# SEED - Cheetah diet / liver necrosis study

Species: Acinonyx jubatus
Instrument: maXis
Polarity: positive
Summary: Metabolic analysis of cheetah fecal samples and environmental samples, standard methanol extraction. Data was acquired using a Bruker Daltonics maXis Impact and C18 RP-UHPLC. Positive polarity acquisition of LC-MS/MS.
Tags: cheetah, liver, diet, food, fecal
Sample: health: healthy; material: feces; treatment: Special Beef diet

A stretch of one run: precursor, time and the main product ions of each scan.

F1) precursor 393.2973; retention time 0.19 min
mz,intensity
346.9171,7
250.9395,42
234.9618,26
232.9269,53
217.9502,7
216.9516,24
214.9172,100
198.9400,24
188.9222,9
186.9234,12
176.9376,9
158.9274,16
140.9170,12
84.9592,10

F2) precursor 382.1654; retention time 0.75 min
mz,intensity
301.1086,5
283.0963,21
221.0533,3
220.0496,36
204.0432,2
203.0419,8
202.0389,96
192.0523,2
185.0320,7
184.0285,100
174.0430,7
156.0339,10
138.0215,3
84.9588,7

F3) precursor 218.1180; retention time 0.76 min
mz,intensity
179.0007,7
174.0448,14
174.0208,10
172.0054,11
158.0605,15
156.0335,15
156.0109,8
138.0222,13
137.0592,32
132.0438,11
130.0683,7
128.0540,6
122.0582,100
86.0969,33

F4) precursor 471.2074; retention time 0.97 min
mz,intensity
322.1350,5
232.1400,4
224.0737,15
223.0704,100
195.0771,40
161.0718,6
132.0644,18

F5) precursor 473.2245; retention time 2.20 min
mz,intensity
322.1418,11
295.1396,3
294.1467,7
225.0734,4
224.0772,12
223.0711,100
213.0885,7
196.0787,3
195.0776,64
173.0901,3
166.0490,8
116.0715,9

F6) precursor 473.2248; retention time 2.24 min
mz,intensity
322.1383,4
294.1416,11
225.0813,3
224.0741,13
223.0718,100
215.1354,4
213.0861,4
196.0800,8
195.0772,53
167.0827,3
166.0503,4
141.1020,3
116.0704,9
70.0648,4

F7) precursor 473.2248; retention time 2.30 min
mz,intensity
323.1399,2
322.1402,9
294.1452,9
232.1481,3
224.0746,12
223.0715,100
213.0868,3
196.0816,7
195.0763,53
179.0849,3
166.0507,3
122.0598,3
120.0426,2
116.0704,12

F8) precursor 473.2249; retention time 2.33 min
mz,intensity
322.1380,5
295.1476,2
294.1446,13
232.1441,2
224.0738,15
223.0714,100
213.0916,4
196.0796,7
195.0764,64
179.0854,3
167.0808,2
161.0713,2
149.0699,2
116.0709,15

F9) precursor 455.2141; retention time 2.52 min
mz,intensity
322.1390,8
294.1458,8
244.1297,3
232.1429,4
224.0742,16
223.0713,100
213.0873,3
196.0802,8
195.0766,79
166.0510,3
147.0762,3
122.0614,3
120.0448,2
116.0707,15

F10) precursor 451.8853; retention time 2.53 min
mz,intensity
322.1357,4
294.1456,10
244.1339,2
235.1178,3
232.1475,3
224.0759,6
223.0718,100
196.0801,4
195.0771,71
161.0704,2
147.0767,4
122.0592,3
120.0454,3
116.0711,11

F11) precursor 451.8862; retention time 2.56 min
mz,intensity
322.1403,5
294.1442,7
232.1429,3
224.0753,6
223.0710,100
196.0813,3
195.0771,78
179.0823,4
161.0719,3
136.0763,3
122.0564,3
116.0699,11
110.0723,4
72.0819,4

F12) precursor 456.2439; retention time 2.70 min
mz,intensity
322.1401,8
295.1465,2
294.1439,10
232.1451,4
224.0740,11
223.0711,100
215.1396,2
196.0807,5
195.0761,59
166.0513,3
161.0719,2
129.1023,3
116.0706,14
70.0663,2

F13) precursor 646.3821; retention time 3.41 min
mz,intensity
419.2093,18
344.1795,17
340.2616,26
306.1266,29
231.0984,35
228.1805,18
227.1749,100
215.1376,28
205.0805,19
203.1043,20
199.1789,83
187.1457,22
187.0715,29
86.0967,39

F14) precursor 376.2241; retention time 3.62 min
mz,intensity
279.1696,10
263.1391,19
229.1541,8
219.1493,11
218.1417,6
217.1353,25
173.1186,5
172.1155,33
170.0639,6
120.0804,100
104.0529,8
103.0553,5
86.0981,13
70.0661,9

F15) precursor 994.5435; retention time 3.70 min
mz,intensity
994.5427,35
992.4607,8
991.4673,8
770.3811,10
769.3809,49
768.3787,100
672.3243,13
671.3231,22
574.2874,6
488.2096,5
314.1302,6
189.0862,19
183.1460,6
173.0921,11

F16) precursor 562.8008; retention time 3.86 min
mz,intensity
424.2260,9
316.1507,9
313.1856,9
216.1452,12
215.1392,100
214.1209,11
201.1222,17
189.0871,9
183.1486,10
172.0727,10
136.0779,10
120.0797,10
86.0975,21
70.0668,10

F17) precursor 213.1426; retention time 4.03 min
mz,intensity
213.1410,17
197.1119,5
195.1279,11
179.0990,19
177.0811,8
145.0446,39
131.0281,7
129.0484,100
127.0317,27
113.0174,26
111.0377,63
100.0211,6
95.0063,19
84.9602,16

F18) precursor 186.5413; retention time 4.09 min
mz,intensity
183.0314,9
181.0649,18
175.0300,4
174.0251,100
165.0202,45
156.0153,25
153.0717,4
152.0612,11
151.0548,3
149.0178,3
147.0095,29
138.0045,7
137.0231,5
118.0412,8

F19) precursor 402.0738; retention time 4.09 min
mz,intensity
347.0445,5
330.0382,8
329.0331,38
312.0279,6
311.0213,27
294.0128,6
293.0126,23
284.0472,4
283.0434,25
274.0383,39
256.0672,12
255.0650,100
174.0239,6
137.0226,5

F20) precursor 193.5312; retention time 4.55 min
mz,intensity
182.0236,50
179.0490,67
173.0169,65
169.0667,28
168.0575,40
164.0113,34
159.0205,50
155.0078,31
154.0294,38
146.0004,39
141.0069,21
139.0569,20
135.0439,93
107.0497,100

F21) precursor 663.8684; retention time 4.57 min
mz,intensity
640.3068,24
443.2481,58
383.2086,31
344.1818,37
330.1660,66
312.1577,77
284.1396,100
256.1448,45
243.1338,63
231.0979,24
201.1241,26
197.1299,29
183.1138,28
173.1281,25

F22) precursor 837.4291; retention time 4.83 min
mz,intensity
837.4335,35
820.4274,3
449.2908,12
432.2829,18
431.2769,100
430.1853,4
373.2688,5
371.2584,6
353.2514,8

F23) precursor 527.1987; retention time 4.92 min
mz,intensity
527.1960,76
510.1854,7
509.1861,24
491.1798,16
465.2511,11
448.2452,12
447.2422,34
430.2404,16
429.2314,64
412.2231,34
411.2205,100
394.2156,18
393.2114,60
355.2676,9

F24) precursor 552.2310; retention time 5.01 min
mz,intensity
513.1987,7
512.2061,20
511.2061,62
495.1976,7
494.2007,14
493.1931,85
432.2519,9
431.2474,40
414.2409,25
413.2377,100
411.2058,14
396.2296,25
395.2267,76
355.2592,6

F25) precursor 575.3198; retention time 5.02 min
mz,intensity
575.3179,100
573.3498,2
572.0430,2
533.1969,2
515.1768,2
494.2009,2
414.2385,2
396.2317,3
358.2844,2
357.2823,3
164.9199,12
144.9393,2

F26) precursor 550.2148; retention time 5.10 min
mz,intensity
546.2195,6
545.2082,29
529.2018,11
528.2010,32
527.1985,100
511.1909,5
510.1917,11
509.1876,46
448.2446,17
447.2422,80
430.2345,6
429.2312,34
412.2241,8
411.2193,34

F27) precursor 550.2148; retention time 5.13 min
mz,intensity
545.2147,14
529.2048,26
528.1990,23
527.1982,100
511.2015,13
510.1961,11
509.1858,34
448.2404,16
447.2397,63
430.2347,13
429.2283,39
413.2414,19
411.2219,53
393.2146,12

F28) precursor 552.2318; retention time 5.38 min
mz,intensity
530.2184,13
529.2134,51
512.2073,31
511.2036,83
495.1999,12
494.1955,32
493.1923,100
432.2515,11
431.2472,36
414.2403,28
413.2369,89
396.2299,19
395.2265,86
201.1647,12

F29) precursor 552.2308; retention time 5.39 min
mz,intensity
547.2250,20
530.2172,28
529.2145,81
513.2020,9
512.2098,31
511.2036,97
494.1964,26
493.1932,77
431.2484,40
414.2396,25
413.2361,100
396.2296,19
395.2264,70
357.2814,13

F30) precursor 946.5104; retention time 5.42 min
mz,intensity
599.3942,5
442.3764,13
441.3720,29
424.3662,14
423.3624,32
375.2903,7
359.2868,4
358.2830,26
357.2791,100
339.2694,8
217.1951,5
203.1801,7
147.0654,6
141.0182,7

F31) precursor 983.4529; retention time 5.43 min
mz,intensity
887.4909,23
886.4873,58
885.4861,100
788.5157,11
787.5212,19
547.2463,10
530.2224,11
529.2158,42
517.2254,19
511.2087,12
398.2735,16
397.2715,92
358.2827,10
357.2783,16

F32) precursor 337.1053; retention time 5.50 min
mz,intensity
329.1182,13
303.1703,5
258.0616,7
240.0557,15
232.1466,4
223.0485,3
222.0445,19
206.0508,3
204.0341,24
181.1030,8
180.1021,100
166.0841,3
138.0927,4
124.0752,6

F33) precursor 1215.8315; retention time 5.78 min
mz,intensity
827.5355,2
826.5427,3
825.5462,15
824.5430,53
823.5404,100
822.5275,2
821.5245,6

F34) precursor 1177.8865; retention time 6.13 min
mz,intensity
787.6005,4
786.5966,16
785.5933,28
768.5861,3
767.5825,6
393.3004,4
376.2934,9
375.2899,33
359.2860,6
358.2829,48
357.2798,100
340.2725,3
339.2691,11

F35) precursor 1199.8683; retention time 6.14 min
mz,intensity
809.5815,3
808.5783,10
807.5749,18
434.2968,3
433.2933,13
417.2894,4
416.2866,26
415.2829,100

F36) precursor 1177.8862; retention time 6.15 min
mz,intensity
786.5964,7
785.5927,12
767.5826,2
393.3005,2
376.2936,5
375.2900,17
359.2861,3
358.2831,27
357.2797,100
339.2688,6

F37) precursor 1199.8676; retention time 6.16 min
mz,intensity
809.5806,2
808.5789,9
807.5741,16
434.2968,4
433.2935,14
417.2893,4
416.2863,25
415.2827,100
414.2704,7
413.2672,25

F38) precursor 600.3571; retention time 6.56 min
mz,intensity
596.3543,16
595.3525,36
579.3439,9
578.3444,36
577.3422,100
560.3361,10
559.3318,24

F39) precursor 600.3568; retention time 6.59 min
mz,intensity
596.3534,9
595.3537,32
579.3507,6
578.3420,37
577.3432,100
560.3350,12
559.3327,20

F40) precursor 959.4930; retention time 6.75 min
mz,intensity
959.5000,100
169.0479,6

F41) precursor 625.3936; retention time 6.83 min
mz,intensity
625.3920,23
623.0312,23
622.0287,100
558.0185,5
541.0084,4
540.0065,14
477.9901,6
475.9941,4
455.9900,3
415.9713,2
413.9754,2
393.9715,4
331.9565,2

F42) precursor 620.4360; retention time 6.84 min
mz,intensity
558.0148,31
541.0074,13
540.0068,100
478.9919,6
477.9906,38
475.9935,19
457.9830,8
455.9868,13
415.9762,12
413.9785,16
393.9724,22
353.9536,8
351.9597,12
331.9538,12

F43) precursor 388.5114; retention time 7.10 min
mz,intensity
300.0621,11
299.0619,31
285.0135,6
281.0500,18
227.0416,13
226.0427,18
225.0439,100
224.0665,13
223.0625,43
209.0315,6
208.0325,7
207.0302,37
167.0555,7
149.0435,16

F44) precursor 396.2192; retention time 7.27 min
mz,intensity
357.2287,9
356.1981,32
355.1928,96
354.1807,8
353.1805,19
339.2214,12
338.1854,22
337.1817,100
336.1724,10
335.1669,66
333.1520,11
321.2079,7
257.0838,6
251.0743,7

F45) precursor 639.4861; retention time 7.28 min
mz,intensity
639.4866,31
376.2469,6
375.2424,51
359.2348,4
358.2363,21
357.2308,100
345.2429,2
341.2288,3
340.2250,22
339.2213,90
322.2150,5
321.2102,22

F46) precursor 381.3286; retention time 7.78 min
mz,intensity
381.3295,100
365.3006,9
364.3209,8
363.3204,16
347.2854,5
147.0281,2
145.0412,13
131.0270,4
130.0503,3
129.0484,24
127.0322,6
113.0197,4
111.0355,15
95.0068,4

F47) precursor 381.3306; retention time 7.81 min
mz,intensity
381.3298,100
366.3036,3
365.2954,5
364.3240,7
363.3204,12
347.2827,3
146.0439,2
145.0429,16
131.0271,4
129.0476,35
128.0381,3
127.0326,8
111.0370,14
100.0223,2

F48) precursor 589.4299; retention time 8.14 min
mz,intensity
589.4310,100
310.3091,14
91.0547,4

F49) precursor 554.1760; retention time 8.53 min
mz,intensity
552.6395,26
551.6354,100
550.6263,33
356.0707,18
355.0716,62
311.2952,16
299.0619,42
285.0103,37
281.0534,17
266.9973,13
225.0451,31
224.0658,17
223.0641,65
199.1324,15

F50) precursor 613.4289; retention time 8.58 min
mz,intensity
613.4271,100
611.5750,3
610.5877,4
595.5495,3
311.2937,6
283.2643,9
255.2332,4

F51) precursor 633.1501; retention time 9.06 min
mz,intensity
633.1508,100
361.0257,2
358.0693,4
357.0695,8
356.0736,6
355.0691,5
311.2996,2
301.0588,3
299.0809,2
287.0033,2
286.0070,3
283.2638,3
224.0657,2
223.0653,4

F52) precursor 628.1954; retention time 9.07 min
mz,intensity
372.1010,11
371.0997,20
359.0263,18
357.0698,12
356.0704,34
355.0702,100
341.0159,14
300.0638,13
299.0617,37
285.0096,30
281.0506,17
266.9995,18
225.0423,20
223.0642,65

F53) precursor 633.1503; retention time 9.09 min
mz,intensity
633.1481,100
631.5922,3
373.0931,3
357.0664,9
356.0697,4
355.0686,4
311.2960,3
301.0666,4
287.0115,3
285.0071,3
283.2586,7
268.9968,4
225.0451,5
223.0639,3

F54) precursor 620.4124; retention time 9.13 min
mz,intensity
558.0176,29
541.0069,12
540.0048,100
477.9904,35
475.9939,23
457.9805,5
455.9875,17
415.9744,10
413.9779,12
393.9714,18
373.9620,5
331.9556,8
290.9271,5
289.9447,6

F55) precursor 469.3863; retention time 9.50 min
mz,intensity
469.3859,100
466.5330,5
450.4288,4
284.8132,7
184.8898,5
166.1206,6
139.1278,5
138.1277,12

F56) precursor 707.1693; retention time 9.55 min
mz,intensity
707.1693,100
431.0893,2
430.0846,2
361.0271,3
360.0258,2
359.0288,2
358.0697,2
357.0690,6
356.0668,4
355.0714,3
301.0571,3
299.0639,2
225.0409,2
223.0637,2

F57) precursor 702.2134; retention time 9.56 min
mz,intensity
429.0882,24
371.1017,24
360.0298,18
359.0294,39
357.0707,16
356.0695,28
355.0704,100
341.0195,19
299.0617,42
297.0814,14
285.0123,23
281.0518,15
225.0448,18
223.0643,44

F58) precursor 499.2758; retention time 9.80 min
mz,intensity
499.2752,100
497.3798,6
284.8194,7
162.9084,5

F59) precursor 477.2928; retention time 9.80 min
mz,intensity
461.2546,6
366.1702,6
365.1672,35
311.1087,3
310.1067,8
309.1053,64
307.1023,5
271.0526,5
254.0447,7
253.0424,100
177.0087,3
147.1154,15
91.0532,7
80.9494,3

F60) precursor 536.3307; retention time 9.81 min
mz,intensity
499.2744,34
421.2293,18
366.1709,28
365.1672,100
336.8031,7
318.7906,9
310.1083,14
309.1068,72
299.3058,17
283.2826,21
282.2795,82
281.2950,10
253.0423,62
147.1161,7

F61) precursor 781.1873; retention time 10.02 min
mz,intensity
781.1882,100
429.0898,3
361.0280,4
359.0253,4
358.0712,3
357.0692,12
356.0716,11
355.0709,14
342.0139,4
301.0573,4
299.0618,8
285.0111,4
281.0486,3
223.0660,5

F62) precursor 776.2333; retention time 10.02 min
mz,intensity
429.0909,21
372.1003,11
371.1009,34
359.0307,27
357.0677,20
356.0699,33
355.0714,100
299.0621,40
285.0103,23
281.0536,19
266.9997,13
225.0420,13
223.0647,26
149.0441,12

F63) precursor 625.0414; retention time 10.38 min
mz,intensity
623.0319,18
622.0288,100
558.0172,4
540.0061,11
477.9898,3
475.9931,2
393.9695,3

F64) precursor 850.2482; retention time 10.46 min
mz,intensity
445.1198,12
429.0886,23
372.1017,17
371.1023,34
360.0271,11
359.0289,25
357.0690,16
356.0720,33
355.0700,100
341.0185,10
299.0628,23
285.0114,10
281.0518,15
223.0651,13

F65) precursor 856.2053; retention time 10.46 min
mz,intensity
856.2073,100
431.0881,6
373.0987,5
371.0987,10
361.0313,8
360.0301,8
359.0305,9
358.0709,13
357.0667,24
356.0725,21
355.0720,24
301.0579,7
299.0624,6
223.0645,10

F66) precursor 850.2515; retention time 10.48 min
mz,intensity
445.1204,13
429.0892,17
373.0996,10
372.1041,15
371.1004,40
359.0299,23
357.0680,20
356.0732,40
355.0696,100
341.0181,14
299.0617,32
285.0098,16
281.0540,16
223.0624,23

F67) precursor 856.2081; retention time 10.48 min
mz,intensity
856.2067,100
429.0883,7
361.0249,9
360.0288,7
359.0298,7
358.0724,12
357.0695,26
356.0699,15
355.0710,29
301.0652,9
300.0617,7
225.0628,6
223.0630,10
190.9021,6

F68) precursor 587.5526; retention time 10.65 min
mz,intensity
587.5507,100
586.0495,5
585.4631,6
558.0112,18
357.1483,5

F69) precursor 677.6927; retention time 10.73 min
mz,intensity
677.6935,100
437.4196,4
436.4190,7
435.4278,12
408.3854,12
407.3976,11
271.3199,7
270.3188,18
243.2883,6
242.2850,24
184.1329,20
167.1249,5
166.1219,44
138.1285,9

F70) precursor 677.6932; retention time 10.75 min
mz,intensity
677.6923,100
436.4136,13
435.4306,20
408.3854,18
407.3978,16
271.3196,11
270.3153,43
268.3011,9
243.2878,10
242.2827,40
184.1327,34
167.1255,8
166.1224,48
138.1278,14

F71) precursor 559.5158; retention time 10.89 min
mz,intensity
559.5191,100
557.3835,5

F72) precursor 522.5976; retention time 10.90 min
mz,intensity
522.5965,100
519.2601,5

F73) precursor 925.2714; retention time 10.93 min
mz,intensity
922.0082,43
445.1210,19
430.0914,15
429.0890,37
373.0945,15
372.1028,18
371.1013,40
359.0286,27
357.0650,18
356.0717,31
355.0692,100
299.0600,28
281.0510,13
223.0637,22

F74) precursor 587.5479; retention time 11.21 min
mz,intensity
587.5477,100
585.3999,4

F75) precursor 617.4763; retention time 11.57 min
mz,intensity
615.5728,8
561.5231,7
560.5231,37
559.5176,100
540.0051,6
477.9874,3

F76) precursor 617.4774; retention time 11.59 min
mz,intensity
615.5859,6
561.5201,7
560.5225,37
559.5170,100
558.0176,3
540.0060,11
477.9908,4

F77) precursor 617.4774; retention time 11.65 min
mz,intensity
615.5745,63
561.5229,9
560.5184,20
559.5194,100
558.0167,15
539.9979,24
477.9941,8
475.9972,10
455.9879,9

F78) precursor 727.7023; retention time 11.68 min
mz,intensity
727.7055,100
686.4413,13
685.4381,25
216.9225,5
158.9658,7

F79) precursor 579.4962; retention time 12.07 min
mz,intensity
579.4956,100
577.3757,6
576.4130,7
255.2352,7
226.9524,8
206.8929,11
135.0017,7
80.9480,16

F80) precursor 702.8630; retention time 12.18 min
mz,intensity
430.9099,7
362.9257,14
296.8652,6
294.9489,5
282.8930,10
280.8986,19
227.9578,11
226.9512,100
158.9635,29
90.9759,10
